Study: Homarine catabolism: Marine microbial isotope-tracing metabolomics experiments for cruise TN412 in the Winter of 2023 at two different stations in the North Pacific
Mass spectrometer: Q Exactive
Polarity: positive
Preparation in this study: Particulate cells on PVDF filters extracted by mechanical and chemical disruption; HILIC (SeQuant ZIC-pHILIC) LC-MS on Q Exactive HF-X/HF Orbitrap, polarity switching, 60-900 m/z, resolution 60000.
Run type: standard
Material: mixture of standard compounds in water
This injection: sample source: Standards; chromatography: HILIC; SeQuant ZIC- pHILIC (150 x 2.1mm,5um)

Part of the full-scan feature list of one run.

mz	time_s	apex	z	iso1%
182.024	1144	2.4e4	-	-
445.925	1145	3.7e4	-	-
441.913	1145	2.7e4	-	-
320.929	1146	7.6e4	-	-
448.951	1146	7.0e4	1	37
101.028	1146	2.4e4	-	-
321.913	1147	7.6e4	-	-
262.888	1147	7.3e4	-	-
120.024	1147	5.5e4	-	-
550.868	1147	3.7e4	-	-
425.935	1147	3.0e4	-	-
360.906	1147	2.6e4	-	-
259.937	1148	3.3e4	-	-
346.926	1148	2.7e4	-	-
73.532	1149	4.2e4	-	-
185.117	1149	2.2e4	-	-
406.891	1150	2.5e4	-	-
186.185	1150	2.3e4	-	-
366.911	1150	2.2e4	-	-
325.884	1151	4.5e4	-	-
101.028	1151	2.5e4	-	-
475.935	1153	2.3e4	-	-
290.269	1153	2.1e4	-	-
83.018	1154	3.6e4	-	-
138.027	1154	2.7e4	-	-
181.122	1154	2.4e4	-	-
105.070	1154	2.3e4	-	-
67.055	1154	2.1e4	-	-
101.028	1156	3.1e4	-	-
126.091	1156	2.0e4	-	-
94.546	1158	7.6e4	-	-
116.989	1158	5.1e4	-	-
165.064	1158	2.2e4	-	-
498.950	1158	4.2e4	-	-
650.884	1158	2.7e4	1	48
94.547	1159	8.7e4	-	-
227.201	1160	2.7e4	-	-
219.989	1161	2.1e4	-	-
90.526	1162	2.7e4	-	-
186.185	1162	2.6e4	-	-
160.004	1162	2.3e4	-	-
543.941	1163	2.6e4	-	-
159.065	1163	2.3e4	-	-
225.984	1163	2.1e4	-	-
144.052	1164	2.1e4	-	-
114.559	1165	2.3e4	-	-
101.028	1166	2.8e4	-	-
122.072	1166	2.3e4	-	-
192.989	1167	2.6e4	-	-
113.060	1167	2.2e4	-	-
124.087	1168	7.6e4	-	-
94.547	1168	4.7e4	-	-
185.154	1169	2.2e4	-	-
396.037	1169	2.1e4	-	-
98.985	1171	2.4e4	-	-
208.967	1171	2.2e4	-	-
215.972	1171	2.1e4	-	-
124.097	1172	2.5e4	-	-
175.119	1172	2.3e4	-	-
191.957	1172	2.2e4	-	-
475.934	1172	2.1e4	-	-
182.024	1173	2.1e4	-	-
303.902	1173	2.0e4	-	-
353.936	1174	3.5e4	-	-
157.028	1174	3.1e4	-	-
124.087	1175	8.9e4	-	-
102.013	1175	3.8e4	-	-
99.532	1175	2.8e4	-	-
438.998	1175	2.1e4	-	-
80.050	1176	6.6e4	-	-
112.062	1176	5.2e4	-	-
124.051	1176	3.2e4	-	-
605.893	1176	2.7e4	-	-
544.938	1176	2.5e4	-	-
103.087	1176	2.1e4	-	-
523.895	1177	3.2e4	-	-
280.002	1177	2.5e4	-	-
136.997	1177	2.1e4	-	-
73.065	1178	7.4e4	-	-
320.109	1179	2.1e4	-	-
125.096	1180	2.5e4	-	-
98.978	1180	2.3e4	-	-
158.165	1181	2.0e4	-	-
101.071	1184	2.6e4	-	-
398.968	1184	2.6e4	-	-
81.070	1184	2.2e4	-	-
192.138	1184	2.3e4	-	-
525.894	1184	2.2e4	-	-
178.963	1184	2.1e4	-	-
240.986	1184	2.1e4	-	-
111.039	1185	3.3e4	-	-
295.978	1185	2.2e4	-	-
396.037	1185	2.0e4	-	-
94.546	1186	8.6e4	-	-
337.899	1186	3.6e4	-	-
112.051	1186	3.5e4	-	-
212.938	1186	2.7e4	-	-
650.884	1187	2.5e4	-	-
98.995	1189	2.3e4	-	-
499.952	1190	3.8e4	-	-
400.895	1190	3.3e4	-	-
343.295	1190	2.1e4	-	-
108.081	1190	2.1e4	-	-
91.543	1192	5.1e4	-	-
255.985	1192	2.4e4	-	-
110.097	1192	2.1e4	-	-
454.961	1194	2.2e4	-	-
77.039	1195	7.3e4	-	-
101.028	1195	2.8e4	-	-
67.055	1196	2.3e4	-	-
236.953	1197	3.4e4	-	-
128.082	1197	2.5e4	-	-
94.546	1197	6.9e4	-	-
157.122	1198	2.3e4	-	-
99.041	1198	2.1e4	-	-
178.963	1198	2.1e4	-	-
100.040	1198	2.1e4	-	-
259.008	1198	2.0e4	-	-
604.895	1199	2.5e4	-	-
475.934	1201	2.5e4	-	-
496.917	1203	2.4e4	-	-
178.123	1204	2.9e4	-	-
219.990	1204	2.2e4	-	-
111.081	1205	2.2e4	-	-
339.264	1205	2.1e4	-	-
400.244	1205	2.1e4	-	-
129.091	1206	2.1e4	-	-
133.101	1207	2.1e4	-	-
297.049	1209	3.4e4	-	-
101.028	1210	2.8e4	-	-
117.103	1210	2.3e4	-	-
295.978	1211	2.4e4	-	-
94.546	1212	8.3e4	-	-
122.097	1212	2.7e4	-	-
185.154	1212	2.2e4	-	-
353.981	1212	2.2e4	-	-
90.526	1213	3.2e4	-	-
114.956	1214	6.2e4	-	-
83.038	1214	4.8e4	-	-
327.001	1214	2.3e4	-	-
307.956	1216	2.6e4	-	-
438.998	1217	2.1e4	-	-
113.071	1219	2.1e4	-	-
274.274	1220	2.2e4	-	-
98.061	1221	2.3e4	-	-
123.007	1222	3.1e4	-	-
124.097	1222	2.9e4	-	-
229.072	1223	2.5e4	-	-
284.988	1223	2.3e4	-	-
456.959	1224	2.1e4	-	-
143.030	1225	8.5e4	-	-
83.038	1225	4.8e4	-	-
101.028	1225	2.8e4	-	-
97.076	1225	2.0e4	-	-
232.114	1225	2.0e4	-	-
83.536	1226	6.1e4	-	-
94.546	1227	8.6e4	-	-
116.989	1227	6.3e4	-	-
91.543	1228	5.9e4	-	-
134.999	1228	5.7e4	-	-
114.066	1228	2.2e4	-	-
77.039	1229	7.0e4	-	-
397.971	1229	2.9e4	-	-
295.978	1229	2.2e4	-	-
101.028	1230	2.4e4	-	-
74.061	1231	1.1e5	-	-
116.017	1231	6.0e4	-	-
239.985	1232	8.5e4	-	-
138.027	1232	2.9e4	-	-
370.991	1232	2.5e4	-	-
142.048	1232	2.2e4	-	-
231.983	1233	9.2e4	-	-
94.546	1233	9.2e4	-	-
233.980	1233	3.9e4	-	-
140.021	1233	2.9e4	-	-
219.989	1233	2.8e4	-	-
186.185	1233	2.5e4	-	-
525.894	1233	2.3e4	-	-
184.057	1233	2.2e4	-	-
163.033	1234	2.6e4	-	-
173.081	1236	3.0e4	-	-
69.045	1236	2.4e4	-	-
222.112	1236	2.2e4	-	-
543.941	1236	2.0e4	-	-
180.044	1237	4.5e4	-	-
95.024	1237	3.3e4	-	-
137.082	1237	3.1e4	-	-
195.975	1237	2.9e4	-	-
124.087	1237	1.0e5	-	-
112.062	1237	5.7e4	-	-
163.075	1237	4.1e4	-	-
64.016	1237	2.8e4	-	-
165.064	1237	2.7e4	-	-
327.001	1237	2.5e4	-	-
144.138	1237	2.0e4	-	-
216.096	1238	6.2e4	-	-
111.067	1238	4.5e4	-	-
129.077	1238	3.5e4	-	-
156.983	1238	2.6e4	-	-
96.958	1238	2.2e4	-	-
96.056	1240	2.5e4	-	-
207.018	1242	3.0e4	-	-
73.532	1243	4.5e4	-	-
112.087	1243	2.3e4	-	-
124.097	1243	2.1e4	-	-
183.102	1243	2.0e4	-	-
73.065	1244	7.7e4	-	-
177.055	1244	4.6e4	-	-
98.985	1244	2.3e4	-	-
151.097	1245	2.1e4	-	-
176.093	1246	5.0e4	-	-
290.269	1246	2.4e4	-	-
125.096	1246	2.3e4	-	-
156.991	1248	3.0e4	-	-
101.028	1249	3.5e4	-	-
524.897	1249	2.1e4	-	-
178.963	1249	2.0e4	-	-
166.071	1250	3.7e4	-	-
139.988	1250	3.5e4	-	-
307.956	1250	2.4e4	-	-
215.972	1250	2.3e4	-	-
315.999	1250	2.2e4	-	-
87.056	1250	2.0e4	-	-
182.024	1252	3.0e4	-	-
353.936	1252	2.6e4	-	-
77.039	1253	6.3e4	-	-
274.274	1254	2.5e4	-	-
142.048	1254	2.3e4	-	-
438.998	1254	2.0e4	-	-
284.988	1255	2.6e4	-	-
117.103	1256	2.2e4	-	-
240.986	1257	3.0e4	-	-
185.117	1257	2.7e4	-	-
208.967	1257	2.1e4	-	-
164.971	1258	2.5e4	-	-
129.091	1258	2.1e4	-	-
193.002	1259	3.5e4	-	-
142.086	1259	2.3e4	-	-
61.048	1260	2.4e4	-	-
172.153	1260	2.1e4	-	-
183.033	1260	2.0e4	-	-
102.034	1262	3.6e4	-	-
83.018	1265	2.7e4	-	-
229.199	1265	2.3e4	-	-
167.068	1266	3.9e4	-	-
240.142	1266	2.2e4	-	-
94.546	1267	8.6e4	-	-
178.986	1267	3.5e4	-	-
396.037	1267	2.0e4	-	-
159.065	1268	2.1e4	-	-
77.039	1269	6.0e4	-	-
108.081	1270	2.4e4	-	-
95.044	1271	1.1e5	-	-
184.057	1271	2.4e4	-	-
94.546	1272	9.2e4	-	-
178.023	1272	2.4e4	-	-
113.060	1272	2.3e4	-	-
253.965	1273	2.4e4	-	-
234.185	1274	2.6e4	-	-
312.040	1274	2.1e4	-	-
124.097	1274	2.1e4	-	-
113.071	1275	2.5e4	-	-
257.933	1275	2.4e4	-	-
101.985	1275	2.4e4	-	-
171.102	1275	2.2e4	-	-
122.071	1276	2.3e4	-	-
123.081	1276	2.3e4	-	-
207.018	1276	2.0e4	-	-
241.010	1277	3.6e4	-	-
156.983	1277	2.8e4	-	-
398.968	1277	2.2e4	-	-
414.980	1277	7.2e4	-	-
116.002	1277	6.6e4	-	-
96.081	1278	4.1e4	-	-
122.097	1278	2.6e4	-	-
139.075	1278	2.0e4	-	-
397.971	1279	2.5e4	-	-
85.077	1280	2.3e4	-	-
83.018	1282	2.9e4	-	-
339.264	1282	2.4e4	-	-
77.039	1284	7.3e4	-	-
101.028	1284	3.3e4	-	-
240.142	1285	2.7e4	-	-
99.532	1286	2.8e4	-	-
114.066	1286	2.1e4	-	-
208.967	1286	2.0e4	-	-
159.065	1287	2.2e4	-	-
142.061	1288	5.9e4	-	-
543.941	1289	2.4e4	-	-
132.102	1289	2.3e4	-	-
81.070	1290	2.5e4	-	-
140.997	1290	2.4e4	-	-
327.001	1290	2.3e4	-	-
275.091	1290	2.1e4	-	-
255.985	1291	2.1e4	-	-
603.893	1293	2.8e4	-	-
93.022	1294	1.0e5	-	-
99.041	1294	2.2e4	-	-
178.963	1294	2.1e4	-	-
182.024	1294	2.1e4	-	-
77.039	1295	8.1e4	-	-
213.077	1295	2.5e4	-	-
121.101	1295	2.1e4	-	-
192.990	1296	3.0e4	-	-
199.006	1296	2.4e4	-	-
400.244	1296	2.1e4	-	-
151.097	1296	2.1e4	-	-
189.160	1298	2.2e4	-	-
496.917	1299	2.3e4	-	-
109.065	1300	2.8e4	-	-
94.546	1301	8.0e4	-	-
130.933	1301	2.1e4	-	-
320.109	1301	2.1e4	-	-
83.039	1302	2.5e4	-	-
80.980	1302	2.1e4	-	-
172.153	1303	2.3e4	-	-
268.993	1303	3.4e4	-	-
136.997	1303	2.6e4	-	-
138.066	1303	2.1e4	-	-
142.086	1305	2.3e4	-	-
142.003	1306	5.3e4	-	-
144.138	1306	2.3e4	-	-
217.180	1306	2.2e4	-	-
83.038	1307	4.7e4	-	-
207.018	1307	2.1e4	-	-
140.997	1308	3.0e4	-	-
339.264	1309	2.2e4	-	-
127.075	1311	2.9e4	-	-
61.048	1311	2.4e4	-	-
77.039	1313	8.4e4	-	-
307.956	1313	2.5e4	-	-
115.964	1315	2.5e4	-	-
80.980	1316	2.1e4	-	-
120.972	1317	3.1e4	-	-
103.087	1317	2.3e4	-	-
105.070	1317	2.2e4	-	-
275.091	1317	2.1e4	-	-
73.065	1318	7.2e4	-	-
186.149	1318	2.1e4	-	-
327.001	1319	2.2e4	-	-
324.077	1320	2.3e4	-	-
230.085	1320	2.3e4	-	-
138.027	1320	2.2e4	-	-
184.057	1321	2.4e4	-	-
257.986	1323	2.6e4	-	-
290.269	1325	2.2e4	-	-
73.065	1326	6.2e4	-	-
88.113	1326	4.8e4	-	-
234.185	1326	2.6e4	-	-
215.972	1326	2.5e4	-	-
136.000	1327	2.4e4	-	-
83.536	1328	6.2e4	-	-
136.997	1328	2.3e4	-	-
185.154	1328	2.0e4	-	-
171.102	1330	2.3e4	-	-
71.030	1331	2.4e4	-	-
178.963	1332	2.6e4	-	-
192.990	1332	2.3e4	-	-
123.067	1333	4.1e4	-	-
100.040	1333	2.2e4	-	-
89.108	1334	2.4e4	-	-
94.546	1336	9.3e4	-	-
116.989	1336	6.1e4	-	-
219.990	1337	2.0e4	-	-
95.024	1338	3.1e4	-	-
142.086	1342	2.1e4	-	-
183.102	1343	2.3e4	-	-
241.004	1343	2.6e4	-	-
215.972	1344	2.2e4	-	-
524.897	1344	2.2e4	-	-
327.001	1345	2.2e4	-	-
144.138	1345	2.1e4	-	-
222.952	1345	2.0e4	-	-
195.975	1346	2.4e4	-	-
123.081	1346	2.2e4	-	-
86.097	1348	2.9e4	-	-
185.117	1348	2.4e4	-	-
336.123	1348	2.0e4	-	-
71.030	1350	3.3e4	-	-
228.105	1350	2.2e4	-	-
112.051	1351	2.4e4	-	-
213.077	1351	2.0e4	-	-
320.109	1352	2.4e4	-	-
87.056	1352	2.2e4	-	-
211.169	1352	2.1e4	-	-
94.546	1353	8.2e4	-	-
67.055	1353	2.1e4	-	-
154.948	1355	3.0e4	-	-
253.965	1355	2.1e4	-	-
171.102	1356	2.4e4	-	-
398.968	1356	2.2e4	-	-
166.050	1356	2.1e4	-	-
142.004	1357	2.3e4	-	-
113.110	1357	2.1e4	-	-
193.002	1358	2.2e4	-	-
178.123	1359	2.3e4	-	-
272.970	1360	2.3e4	-	-
94.547	1363	8.3e4	-	-
496.917	1364	2.9e4	-	-
108.081	1364	2.3e4	-	-
